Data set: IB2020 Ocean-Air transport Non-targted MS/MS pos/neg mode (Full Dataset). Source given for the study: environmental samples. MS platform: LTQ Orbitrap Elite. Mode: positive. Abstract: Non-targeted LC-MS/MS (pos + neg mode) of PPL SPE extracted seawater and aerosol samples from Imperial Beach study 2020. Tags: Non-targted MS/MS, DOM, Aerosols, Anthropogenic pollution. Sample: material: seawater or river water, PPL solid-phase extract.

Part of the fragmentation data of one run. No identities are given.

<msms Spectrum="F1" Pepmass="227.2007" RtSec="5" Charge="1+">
<masses>227.2009 209.1637 100.1121 199.1122 181.0847 189.0964 127.1207 202.7866 61.9241 203.8044 91.1036</masses>
<heights>100.00 8.64 3.16 2.51 1.60 1.37 1.20 1.05 0.99 0.98 0.96</heights>
</msms>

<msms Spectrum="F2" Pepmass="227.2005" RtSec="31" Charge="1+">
<masses>227.1991 209.1641 100.1114 199.0744 142.8367 220.8309 125.8749 161.0905</masses>
<heights>100.00 10.53 3.58 1.34 1.23 1.21 1.21 1.21</heights>
</msms>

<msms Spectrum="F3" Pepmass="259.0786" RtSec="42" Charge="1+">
<masses>259.0777 80.9473 82.9443 244.1042 184.9874 223.0477 140.9023 202.9258 241.1181 240.8869 154.9690</masses>
<heights>100.00 3.57 3.21 2.69 0.84 0.73 0.66 0.66 0.63 0.58 0.56</heights>
</msms>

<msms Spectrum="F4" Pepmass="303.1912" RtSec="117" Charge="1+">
<masses>70.0646 303.1946 183.1484 206.1379 285.1792 211.1071 86.0958 211.1435 216.1223 188.1274 285.0879 229.1189 285.1513 103.0383</masses>
<heights>100.00 81.35 66.85 49.12 28.34 14.56 13.89 9.81 9.70 6.83 5.25 4.60 4.37 3.15</heights>
</msms>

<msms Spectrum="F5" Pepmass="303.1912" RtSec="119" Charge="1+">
<masses>70.0646 303.1939 183.1484 206.1378 285.1798 86.0959 211.1432 216.1222 211.1071 188.1275</masses>
<heights>100.00 82.13 67.38 45.43 27.49 13.20 10.94 10.74 9.11 7.30</heights>
</msms>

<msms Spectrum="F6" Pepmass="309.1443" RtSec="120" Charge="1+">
<masses>309.1452 291.1339 291.0987 263.1043 223.1063 292.1177 184.0965 273.1237 277.1199 265.1188 281.1170 247.1449 263.1403 223.0394</masses>
<heights>100.00 18.81 8.27 3.30 2.90 2.74 2.46 2.36 2.11 1.75 1.69 1.60 1.53 1.28</heights>
</msms>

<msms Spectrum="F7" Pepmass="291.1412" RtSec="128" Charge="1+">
<masses>273.1213 273.0889 247.1431 273.1495 166.1215 246.1105 245.1252 247.1056 263.1020 249.1824 229.1310 259.1062 274.1042 203.1051</masses>
<heights>100.00 38.12 36.98 18.91 15.66 15.13 15.10 14.53 11.79 10.66 9.88 9.81 9.27 9.12</heights>
</msms>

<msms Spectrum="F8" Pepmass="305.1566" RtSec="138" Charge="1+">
<masses>305.1550 259.1435 287.1023 195.0770 287.1381 111.0199 97.0044 209.0917 86.0959 185.1641 263.1021 287.1960 259.1060 273.0876</masses>
<heights>100.00 4.56 3.59 2.22 1.92 1.85 1.50 1.18 1.08 0.91 0.82 0.72 0.69 0.67</heights>
</msms>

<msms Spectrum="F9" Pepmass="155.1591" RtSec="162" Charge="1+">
<masses>155.1586 121.0976 92.0600 91.0538</masses>
<heights>100.00 77.44 28.56 16.69</heights>
</msms>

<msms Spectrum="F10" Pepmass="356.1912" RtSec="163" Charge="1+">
<masses>305.1390 72.9509 121.0411 237.0319 115.8368 283.1173 126.8760 218.8763 228.7707 58.0046 70.0405</masses>
<heights>100.00 67.40 66.00 62.47 51.68 50.76 50.08 49.92 49.00 45.47 45.43</heights>
</msms>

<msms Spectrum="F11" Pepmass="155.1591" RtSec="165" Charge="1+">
<masses>155.1585 121.0975 92.0600 91.0537 109.0641</masses>
<heights>100.00 77.88 27.73 16.86 2.36</heights>
</msms>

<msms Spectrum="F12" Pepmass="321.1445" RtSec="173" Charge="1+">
<masses>321.1451 303.1331 271.1071 277.1537 289.1175 222.1119 178.1096 303.0988 275.1394 261.1237 245.1282 304.1189 120.0803 275.1018</masses>
<heights>100.00 24.74 12.60 8.51 6.22 2.46 2.31 2.09 1.99 1.97 1.34 1.15 1.03 0.88</heights>
</msms>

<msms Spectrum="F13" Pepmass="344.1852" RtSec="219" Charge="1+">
<masses>344.1837 284.9932 158.0719 200.9723 204.0773 159.0797 148.1114 238.9879 160.0875 216.9668 266.9826 60.0802 256.9982 58.0648</masses>
<heights>100.00 48.02 32.47 24.88 20.36 14.36 12.51 8.65 6.21 5.51 4.74 2.11 1.95 1.61</heights>
</msms>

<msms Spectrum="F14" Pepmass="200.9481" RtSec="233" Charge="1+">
<masses>200.9475 177.0693 195.0803 176.0616 172.9526 173.0956 173.0580 145.1008 189.0686 159.0802 119.0232</masses>
<heights>100.00 31.10 7.46 4.55 3.66 3.49 1.62 1.20 1.07 0.98 0.95</heights>
</msms>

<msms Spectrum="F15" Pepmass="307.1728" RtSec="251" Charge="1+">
<masses>185.1359 307.1724 186.1392</masses>
<heights>100.00 66.16 7.32</heights>
</msms>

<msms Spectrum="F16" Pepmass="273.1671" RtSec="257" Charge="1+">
<masses>273.1685 227.1055 213.0893 242.1045 199.1102 213.1262 255.1352 229.1186 245.1188 227.1410 255.1931 255.1028 203.0462 245.1542</masses>
<heights>100.00 3.20 2.33 2.13 2.08 1.96 1.92 1.63 1.59 1.51 1.50 1.49 1.46 1.17</heights>
</msms>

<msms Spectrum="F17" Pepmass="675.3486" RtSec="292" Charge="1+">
<masses>675.3463 176.1064 601.3460 602.3496 177.1102 234.1118 206.1170 603.3522</masses>
<heights>100.00 27.95 22.86 11.58 4.11 3.44 2.92 2.13</heights>
</msms>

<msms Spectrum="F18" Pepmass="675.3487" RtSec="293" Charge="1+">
<masses>675.3463 601.3459 176.1064 602.3486 206.1172 177.1109 234.1114</masses>
<heights>100.00 26.88 25.95 8.56 3.26 2.94 2.57</heights>
</msms>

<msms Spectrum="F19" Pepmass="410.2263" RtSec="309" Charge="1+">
<masses>392.2159 410.2252 393.2187 354.2416</masses>
<heights>100.00 15.70 12.22 5.08</heights>
</msms>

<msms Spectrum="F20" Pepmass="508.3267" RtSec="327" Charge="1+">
<masses>508.3280 490.3146 434.3246 472.3058 110.0960</masses>
<heights>100.00 78.56 18.81 12.43 9.78</heights>
</msms>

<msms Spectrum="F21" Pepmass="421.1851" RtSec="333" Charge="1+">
<masses>421.1880 403.1749 278.1019 343.1551 361.1662 357.1696 403.1278 315.1587 377.1561 385.1599 389.1146 375.1786 389.1646 297.1489</masses>
<heights>100.00 11.99 10.71 9.58 7.93 7.53 6.90 6.88 6.57 6.48 6.32 6.20 6.05 5.75</heights>
</msms>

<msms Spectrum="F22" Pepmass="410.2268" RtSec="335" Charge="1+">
<masses>410.2264 154.0857 372.2521 236.1642 310.1737 164.1064 373.2553 129.0277</masses>
<heights>100.00 1.59 1.01 0.82 0.69 0.68 0.58 0.56</heights>
</msms>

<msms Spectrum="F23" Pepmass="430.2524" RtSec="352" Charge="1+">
<masses>430.2523 392.2783 393.2816 252.1587 290.1323</masses>
<heights>100.00 4.57 2.39 1.16 0.99</heights>
</msms>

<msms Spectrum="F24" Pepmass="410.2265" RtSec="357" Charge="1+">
<masses>410.2265 154.0857 164.1065 372.2520 208.1326 310.1740 373.2554 236.1639</masses>
<heights>100.00 1.18 1.05 0.97 0.76 0.65 0.60 0.53</heights>
</msms>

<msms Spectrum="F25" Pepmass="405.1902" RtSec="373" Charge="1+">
<masses>405.1932 387.1764 327.1591 359.1850 373.1266 341.1742 361.1618 373.1612 345.1693 299.1635 345.1320 369.1646 161.0953 369.2082</masses>
<heights>100.00 13.12 8.51 8.50 7.01 6.91 6.82 6.67 6.23 5.70 5.70 4.92 4.90 4.53</heights>
</msms>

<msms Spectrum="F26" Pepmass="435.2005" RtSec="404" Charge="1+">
<masses>435.2051 417.1912 403.1754 391.1735 403.1357 280.8633 391.2095 241.1241 375.1421 121.1011 417.1460 278.1032 312.0295 119.0856</masses>
<heights>100.00 5.44 4.56 4.52 4.49 3.44 3.16 2.87 2.75 2.74 2.57 2.41 2.39 2.36</heights>
</msms>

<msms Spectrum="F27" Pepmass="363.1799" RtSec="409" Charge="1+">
<masses>363.1760 345.1674 317.1726 303.1573 285.1463 345.2035 331.1525 299.1624 257.1533 271.1690 303.1213 243.1375 313.1419 331.1162</masses>
<heights>100.00 16.86 12.51 11.61 11.10 8.94 8.50 8.13 7.79 6.62 6.15 5.85 5.85 5.53</heights>
</msms>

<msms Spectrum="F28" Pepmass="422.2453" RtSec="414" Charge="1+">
<masses>391.2213 390.2180 422.2440 354.2417 355.2445</masses>
<heights>100.00 96.24 34.74 3.36 3.35</heights>
</msms>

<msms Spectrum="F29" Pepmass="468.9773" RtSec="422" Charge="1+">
<masses>468.9765 174.0671 169.0127 175.0747 186.0154 326.9507 342.0722 300.9710 324.0622 176.0781</masses>
<heights>100.00 12.12 5.59 4.82 1.79 1.20 1.17 1.09 0.64 0.52</heights>
</msms>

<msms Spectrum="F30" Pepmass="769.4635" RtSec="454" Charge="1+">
<masses>769.4606 710.4426 709.4399 692.4329 691.4284 711.4461 751.4477 752.4529 673.4219 674.4140 693.4227</masses>
<heights>100.00 41.16 37.82 11.43 10.30 6.24 6.12 4.86 3.41 1.91 1.59</heights>
</msms>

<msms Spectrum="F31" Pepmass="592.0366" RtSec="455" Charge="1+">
<masses>372.1480 374.1451 592.0349 258.1248 354.1377 454.0710 574.0243 260.1223 429.9915 96.0804 411.9799 240.1144 528.1907 356.1332</masses>
<heights>100.00 41.48 41.02 27.12 7.50 5.91 5.69 4.17 4.09 3.85 3.76 3.45 3.10 3.04</heights>
</msms>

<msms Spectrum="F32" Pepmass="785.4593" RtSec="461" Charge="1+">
<masses>785.4578 725.4344 707.4263 767.4434 689.4122 726.4277 671.3964 184.0726 768.4402</masses>
<heights>100.00 82.08 28.86 13.02 12.19 4.54 3.92 3.52 2.63</heights>
</msms>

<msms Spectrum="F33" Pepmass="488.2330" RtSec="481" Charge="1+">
<masses>488.2319 384.2282 366.2168 470.2204 156.1020 456.1980 184.0726 329.1366 446.0956 152.0221 434.2391 367.3694 207.8467 100.0975</masses>
<heights>100.00 28.32 12.54 11.46 4.35 3.63 3.52 2.67 2.46 2.10 2.01 1.96 1.95 1.94</heights>
</msms>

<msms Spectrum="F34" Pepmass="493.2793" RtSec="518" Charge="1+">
<masses>162.0766 184.0735 457.2144 119.0853 107.0853 131.0858 81.0694 105.0694 133.1008 145.1010 91.0389 479.9963 121.1010 161.1326</masses>
<heights>100.00 74.79 71.19 59.63 59.43 56.61 56.35 55.99 55.24 51.80 51.77 51.24 48.89 47.61</heights>
</msms>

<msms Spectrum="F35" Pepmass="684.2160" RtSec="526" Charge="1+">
<masses>520.3251 522.3406 521.3282 386.2157 556.3017 346.1844 426.2471 523.3430 684.2107</masses>
<heights>100.00 33.47 13.16 5.21 5.00 4.97 4.03 3.84 3.23</heights>
</msms>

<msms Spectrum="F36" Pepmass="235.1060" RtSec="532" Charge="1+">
<masses>235.1056 151.0386 111.0532 152.0419</masses>
<heights>100.00 55.13 21.94 2.71</heights>
</msms>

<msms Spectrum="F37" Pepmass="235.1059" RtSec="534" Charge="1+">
<masses>235.1056 151.0387 111.0532</masses>
<heights>100.00 44.63 18.09</heights>
</msms>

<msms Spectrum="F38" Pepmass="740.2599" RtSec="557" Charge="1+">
<masses>574.3712 576.3818 575.3746 577.3887 578.3932 400.2307 190.1066 132.1013 612.3453 104.1064 320.1688 59.0725</masses>
<heights>100.00 48.36 45.53 13.10 6.35 5.82 5.04 4.92 4.67 4.25 3.92 3.16</heights>
</msms>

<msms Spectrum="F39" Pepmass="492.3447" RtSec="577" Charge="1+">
<masses>492.3428 456.3663 353.3033 200.1274 254.1138</masses>
<heights>100.00 89.31 12.16 3.72 3.36</heights>
</msms>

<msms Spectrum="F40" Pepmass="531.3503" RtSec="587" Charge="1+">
<masses>531.3488 530.4442</masses>
<heights>100.00 3.35</heights>
</msms>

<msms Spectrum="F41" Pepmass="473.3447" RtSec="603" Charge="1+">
<masses>473.3422 473.2838</masses>
<heights>100.00 16.76</heights>
</msms>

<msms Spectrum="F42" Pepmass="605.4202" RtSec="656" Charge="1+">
<masses>545.2522 573.2471 605.4222 215.1788 257.1885 459.2140 239.1787 213.1624 129.0542 161.1320 95.0852 155.0701 229.1942 133.1003</masses>
<heights>100.00 21.31 13.10 5.39 4.83 4.82 4.77 4.01 3.72 3.57 3.29 3.26 3.26 3.13</heights>
</msms>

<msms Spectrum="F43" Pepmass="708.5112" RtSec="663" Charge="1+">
<masses>551.3260 495.2637 607.3887 439.2028 663.4477 553.3378 227.2001 498.3749 446.3464 552.3300</masses>
<heights>100.00 92.43 33.23 7.05 4.85 4.14 4.00 3.26 3.14 3.08</heights>
</msms>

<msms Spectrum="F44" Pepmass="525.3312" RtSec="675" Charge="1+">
<masses>525.3304 489.3532 490.3569 249.1452</masses>
<heights>100.00 18.86 9.20 2.02</heights>
</msms>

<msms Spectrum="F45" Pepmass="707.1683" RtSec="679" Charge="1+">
<masses>707.1658 454.2197 580.3597 328.0817 327.0779 453.2187 579.3549 446.3451 581.3624 183.9284 220.2124 72.0448 389.7428 111.9814</masses>
<heights>100.00 35.80 21.49 14.82 14.55 11.17 10.44 8.48 7.64 7.01 6.89 6.87 6.83 6.75</heights>
</msms>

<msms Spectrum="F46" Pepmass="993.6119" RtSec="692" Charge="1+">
<masses>993.6042 535.3239 481.2732 681.3688 313.2365 656.2803 822.9749 738.7659 465.0420 431.4060 759.7238 138.9350 332.1506 391.2427</masses>
<heights>100.00 18.09 15.81 9.58 7.47 5.52 5.14 5.09 4.71 4.65 4.60 4.49 4.48 4.44</heights>
</msms>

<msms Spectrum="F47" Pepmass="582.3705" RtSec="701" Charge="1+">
<masses>537.3105 467.2327 397.1552 327.0777</masses>
<heights>100.00 64.26 18.36 3.32</heights>
</msms>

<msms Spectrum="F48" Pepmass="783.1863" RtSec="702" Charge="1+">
<masses>783.1831 556.2231 458.3449 555.2120 325.9089 474.2081 544.3858 670.4335 298.1899 761.3273</masses>
<heights>100.00 0.88 0.73 0.73 0.73 0.56 0.55 0.54 0.52 0.52</heights>
</msms>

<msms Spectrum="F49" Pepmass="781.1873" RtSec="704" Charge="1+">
<masses>781.1840 431.0286 422.9831 350.3143 121.9026 104.8521 633.9373 239.1550 91.0230 342.7041 85.9141 666.7457 498.1440 113.8417</masses>
<heights>100.00 2.49 2.36 2.35 2.33 2.28 2.28 2.26 2.22 2.22 2.20 2.17 2.16 2.14</heights>
</msms>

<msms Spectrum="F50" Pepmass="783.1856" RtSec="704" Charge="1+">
<masses>783.1809 555.2103 599.9510 476.1641 374.2259 227.2002 94.1107 153.0013 557.3697 423.1923 410.1540 406.4015 155.0481 53.9778</masses>
<heights>100.00 11.49 7.23 7.02 6.70 6.45 6.24 6.17 6.15 6.12 6.06 5.98 5.47 5.32</heights>
</msms>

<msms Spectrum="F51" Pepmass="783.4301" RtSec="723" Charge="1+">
<masses>555.2187 783.4264 556.2220 270.9850 273.1793 329.0261</masses>
<heights>100.00 44.19 21.86 11.26 9.30 5.45</heights>
</msms>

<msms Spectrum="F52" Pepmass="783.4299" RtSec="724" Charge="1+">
<masses>555.2192 783.4269 556.2226 270.9853 273.1796 329.0267</masses>
<heights>100.00 46.53 25.22 11.65 8.60 5.78</heights>
</msms>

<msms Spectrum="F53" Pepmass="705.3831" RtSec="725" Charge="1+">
<masses>453.2170 327.0768 579.3575 71.0854 85.1002 579.4313 629.5436 282.1391 626.0817 90.8729 126.0265 350.4215 68.9208 369.9864</masses>
<heights>100.00 66.55 56.84 8.38 7.09 5.88 5.21 4.53 4.51 4.43 4.33 4.27 4.13 3.97</heights>
</msms>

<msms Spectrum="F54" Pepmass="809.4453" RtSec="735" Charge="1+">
<masses>555.2183 809.4408 581.2340 270.9849 329.0259 556.2218 299.1942 582.2356 273.1793 288.9954</masses>
<heights>100.00 66.89 60.25 18.62 11.63 11.32 9.89 8.00 7.24 5.11</heights>
</msms>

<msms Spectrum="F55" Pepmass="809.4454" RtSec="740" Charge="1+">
<masses>555.2178 809.4403 581.2332 270.9844 556.2208 299.1945 582.2354 329.0247 273.1793 288.9948</masses>
<heights>100.00 83.11 55.42 14.70 11.68 9.48 9.45 8.11 6.51 3.20</heights>
</msms>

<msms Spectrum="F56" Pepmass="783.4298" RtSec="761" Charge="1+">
<masses>555.2186 783.4265 270.9846 556.2224 273.1793 329.0257</masses>
<heights>100.00 45.80 10.68 9.88 8.94 5.25</heights>
</msms>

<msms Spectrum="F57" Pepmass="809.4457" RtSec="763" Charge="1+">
<masses>555.2180 581.2339 809.4405 270.9846 299.1945 273.1789 329.0269 556.2233 582.2377 288.9944</masses>
<heights>100.00 79.79 69.97 19.71 10.74 9.81 9.36 7.51 6.40 3.69</heights>
</msms>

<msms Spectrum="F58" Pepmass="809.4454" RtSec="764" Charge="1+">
<masses>555.2184 809.4408 581.2343 270.9849 299.1948 329.0269 273.1797 556.2203 582.2344 288.9942</masses>
<heights>100.00 91.26 84.52 19.46 10.78 9.69 9.29 9.03 8.25 3.93</heights>
</msms>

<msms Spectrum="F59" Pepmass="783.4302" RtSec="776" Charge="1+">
<masses>555.2188 783.4258 270.9846 273.1788 329.0263 453.2798</masses>
<heights>100.00 38.60 12.32 8.04 6.65 3.17</heights>
</msms>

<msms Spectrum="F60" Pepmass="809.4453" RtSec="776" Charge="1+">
<masses>555.2187 581.2338 809.4417 270.9848 329.0260 299.1951 273.1790 556.2138 288.9958 230.9917</masses>
<heights>100.00 75.20 72.36 21.55 11.55 8.84 7.83 3.51 3.30 3.10</heights>
</msms>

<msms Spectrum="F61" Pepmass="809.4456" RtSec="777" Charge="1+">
<masses>809.4426 555.2189 581.2344 270.9854 299.1955 329.0279 273.1793 583.2428 288.9948 108.0468</masses>
<heights>100.00 98.24 74.32 17.18 9.09 9.08 8.21 4.66 3.68 2.95</heights>
</msms>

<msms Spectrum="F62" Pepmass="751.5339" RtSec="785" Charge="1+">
<masses>470.2792 469.2722 524.3217 581.3592 227.1997 707.4979 523.3170 569.7609 498.3079 724.9713 470.9758 413.5081 204.2121 416.8035</masses>
<heights>100.00 74.46 34.01 31.30 25.17 23.62 23.19 15.59 14.62 11.60 11.40 11.00 10.64 10.30</heights>
</msms>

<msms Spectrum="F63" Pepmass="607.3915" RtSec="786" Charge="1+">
<masses>537.3107 467.2335 607.3972 397.1546 495.2590 321.1222 71.0850 327.0747 203.0573 135.0420 581.4922 158.9905 420.7429 136.8173</masses>
<heights>100.00 82.18 34.72 33.54 10.82 6.46 6.36 5.60 4.32 4.15 4.07 3.92 3.82 3.78</heights>
</msms>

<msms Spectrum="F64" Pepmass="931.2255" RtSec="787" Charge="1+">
<masses>931.2207 929.2188 679.2211 268.2450 698.3130 613.0620 915.1943 638.8013 109.9860 643.9819 374.2823 507.5833 620.3439 202.2312</masses>
<heights>100.00 3.38 0.90 0.88 0.85 0.85 0.83 0.83 0.81 0.79 0.78 0.78 0.78 0.76</heights>
</msms>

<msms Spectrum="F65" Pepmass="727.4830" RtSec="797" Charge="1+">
<masses>727.4800 727.5897 727.6393</masses>
<heights>100.00 3.04 2.69</heights>
</msms>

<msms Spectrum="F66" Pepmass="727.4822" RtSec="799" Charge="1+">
<masses>727.4794 727.5909 727.6393</masses>
<heights>100.00 3.34 2.92</heights>
</msms>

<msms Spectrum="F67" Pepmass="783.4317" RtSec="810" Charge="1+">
<masses>555.2186 783.4263 557.4153 273.1798 270.9830 325.2341 347.2174 288.9988 67.9732</masses>
<heights>100.00 46.68 30.08 9.20 8.81 7.72 7.34 3.28 3.16</heights>
</msms>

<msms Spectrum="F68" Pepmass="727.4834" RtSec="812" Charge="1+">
<masses>727.4800 642.3754</masses>
<heights>100.00 0.52</heights>
</msms>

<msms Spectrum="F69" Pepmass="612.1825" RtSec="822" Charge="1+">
<masses>357.0665 355.0686 239.0940 91.0568 356.0687 299.0604 301.0581 167.0547 241.0909 285.0082 420.9915 375.0769 300.0608 287.0088</masses>
<heights>100.00 58.01 53.32 38.26 37.70 34.81 29.88 26.73 25.37 20.18 18.63 17.99 16.47 16.00</heights>
</msms>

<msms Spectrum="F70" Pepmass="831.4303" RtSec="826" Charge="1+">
<masses>555.2183 831.4265 603.2181 270.9848 321.1787 329.0262 273.1788 556.2209 288.9959 604.2177</masses>
<heights>100.00 71.24 68.36 23.71 13.89 12.90 9.78 6.51 4.41 4.29</heights>
</msms>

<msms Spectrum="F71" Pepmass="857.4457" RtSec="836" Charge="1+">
<masses>555.2181 857.4410 629.2339 347.1949 270.9854 329.0260 286.9894 581.2252 288.9958 273.1773</masses>
<heights>100.00 37.33 21.85 13.10 12.99 8.78 8.06 4.04 3.84 3.32</heights>
</msms>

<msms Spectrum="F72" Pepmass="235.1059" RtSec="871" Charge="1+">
<masses>235.1047 151.0383 111.0530 207.0529 175.1109 189.1261 217.1211 217.0848 175.0741 179.1062 189.0894 193.1209 147.1159 175.1479</masses>
<heights>100.00 43.80 15.26 3.97 3.65 3.47 3.28 2.87 2.61 2.33 2.18 2.14 2.08 1.82</heights>
</msms>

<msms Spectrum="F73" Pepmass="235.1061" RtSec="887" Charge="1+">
<masses>235.1046 151.0383 111.0530 189.1270 175.1112 175.0747 217.1197 207.0538 217.0845 179.1054 189.0902 161.0955 147.1158 193.0830</masses>
<heights>100.00 48.63 13.67 5.83 4.94 4.79 4.46 4.28 3.98 3.63 3.55 3.09 2.86 2.22</heights>
</msms>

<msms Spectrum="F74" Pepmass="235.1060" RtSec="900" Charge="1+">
<masses>235.1055 151.0383 111.0530 217.1196 175.0756 207.0535 179.1065 175.1112 189.0902 189.1272 193.0854 217.0852 115.0359 203.1064</masses>
<heights>100.00 46.07 17.88 5.48 4.74 4.18 4.10 3.80 3.69 3.60 3.16 3.03 3.03 2.47</heights>
</msms>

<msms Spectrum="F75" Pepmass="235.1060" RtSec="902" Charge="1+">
<masses>235.1045 151.0384 111.0530 217.1216 189.1272 175.0747 189.0908 175.1111 161.0954 217.0835 179.1060 151.0745 161.1314 147.0800</masses>
<heights>100.00 46.73 16.93 5.08 4.41 3.85 3.55 3.39 3.19 2.71 2.47 2.27 2.00 1.82</heights>
</msms>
